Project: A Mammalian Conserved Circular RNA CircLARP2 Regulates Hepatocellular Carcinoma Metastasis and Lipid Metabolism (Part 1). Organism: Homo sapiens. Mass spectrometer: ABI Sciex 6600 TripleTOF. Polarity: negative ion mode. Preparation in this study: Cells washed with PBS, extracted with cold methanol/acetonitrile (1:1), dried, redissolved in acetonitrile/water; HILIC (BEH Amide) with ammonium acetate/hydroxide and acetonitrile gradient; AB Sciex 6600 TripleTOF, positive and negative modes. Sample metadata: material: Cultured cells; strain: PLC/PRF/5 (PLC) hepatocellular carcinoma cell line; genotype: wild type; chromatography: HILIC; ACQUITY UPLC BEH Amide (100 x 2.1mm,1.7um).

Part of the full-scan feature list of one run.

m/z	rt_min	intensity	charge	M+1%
213.0561	0.50	1.2e5	-	-
305.0833	0.55	1.5e5	-	-
221.8429	0.76	5.4e5	-	-
215.8688	0.76	3.9e5	-	-
217.8659	0.76	2.9e5	-	-
357.0894	0.76	1.3e5	-	-
219.8458	0.78	7.5e5	-	-
329.0318	0.78	4.1e5	-	-
231.9320	0.78	3.1e5	-	-
311.0209	0.78	1.5e5	-	-
256.9953	0.78	1.3e5	-	-
222.0775	0.82	1.1e6	-	-
267.0744	0.82	9.9e5	-	-
304.0642	0.82	9.2e5	-	-
212.8396	0.82	7.7e5	-	-
375.0321	0.82	7.7e5	-	-
411.0091	0.82	6.4e5	-	-
273.1282	0.82	4.0e5	-	-
287.1320	0.82	3.3e5	-	-
357.0566	0.83	9.4e5	-	-
333.0929	0.83	7.9e5	1	23
230.9004	0.83	5.5e5	-	-
240.0229	0.83	5.3e5	-	-
243.0629	0.83	5.2e5	-	-
391.0515	0.83	3.2e5	-	-
242.0806	0.83	2.6e5	-	-
442.8954	0.85	1.1e6	-	-
266.0897	0.85	1.1e6	-	-
282.0605	0.85	1.0e6	-	-
240.9294	0.85	1.0e6	-	-
308.9173	0.85	9.6e5	-	-
202.0487	0.85	9.2e5	-	-
401.0801	0.85	8.8e5	1	24
261.0421	0.85	7.0e5	-	-
390.8822	0.85	6.4e5	-	-
254.9065	0.85	6.0e5	-	-
227.0779	0.85	6.0e5	-	-
384.0303	0.85	5.8e5	-	-
289.1029	0.85	4.9e5	-	-
568.8412	0.85	4.6e5	-	-
263.0392	0.85	2.3e5	-	-
289.0688	0.85	1.9e5	-	-
214.9709	0.85	1.8e5	-	-
236.0933	0.85	1.7e5	-	-
302.1020	0.85	1.7e5	-	-
264.0111	0.85	1.5e5	-	-
310.1156	0.87	1.1e6	-	-
536.8863	0.87	1.1e6	-	-
520.9124	0.87	1.1e6	-	-
322.8943	0.87	7.9e5	-	-
458.8699	0.87	7.0e5	-	-
604.8740	0.87	6.8e5	-	-
316.0426	0.87	6.8e5	-	-
232.0597	0.87	5.7e5	-	-
339.0587	0.87	5.6e5	-	-
526.8572	0.87	5.5e5	-	-
245.0939	0.87	5.5e5	-	-
216.0315	0.87	5.2e5	-	-
656.8876	0.87	4.5e5	-	-
672.8623	0.87	4.1e5	-	-
322.0146	0.87	4.1e5	-	-
254.0266	0.87	4.0e5	-	-
390.0023	0.87	4.0e5	-	-
342.0891	0.87	3.4e5	-	-
564.9381	0.87	3.3e5	-	-
407.0468	0.87	3.3e5	-	-
271.1046	0.87	3.2e5	-	-
334.0512	0.87	2.9e5	-	-
368.0353	0.87	2.8e5	-	-
610.8192	0.87	2.4e5	-	-
214.0489	0.87	2.3e5	-	-
287.0452	0.87	2.3e5	-	-
678.8068	0.87	2.1e5	-	-
292.0815	0.87	2.1e5	-	-
542.8317	0.87	2.1e5	-	-
498.2917	0.87	2.0e5	-	-
808.8376	0.87	1.8e5	-	-
366.9205	0.87	1.7e5	-	-
334.9213	0.87	1.6e5	-	-
724.8756	0.87	1.5e5	-	-
418.0122	0.87	1.5e5	-	-
356.1230	0.88	7.4e5	-	-
202.1087	0.88	6.7e5	-	-
204.0670	0.88	6.7e5	-	-
287.1414	0.88	6.2e5	-	-
258.0992	0.88	5.7e5	-	-
552.8605	0.88	5.4e5	-	-
416.8848	0.88	5.3e5	-	-
376.9497	0.88	5.2e5	-	-
348.8973	0.88	5.1e5	-	-
308.9620	0.88	5.0e5	-	-
444.9373	0.88	5.0e5	-	-
265.0887	0.88	4.9e5	-	-
484.8730	0.88	4.7e5	-	-
230.0652	0.88	3.8e5	-	-
496.9513	0.88	3.8e5	-	-
620.8483	0.88	3.6e5	-	-
648.9003	0.88	2.9e5	-	-
264.0290	0.88	2.7e5	-	-
242.1017	0.88	2.5e5	-	-
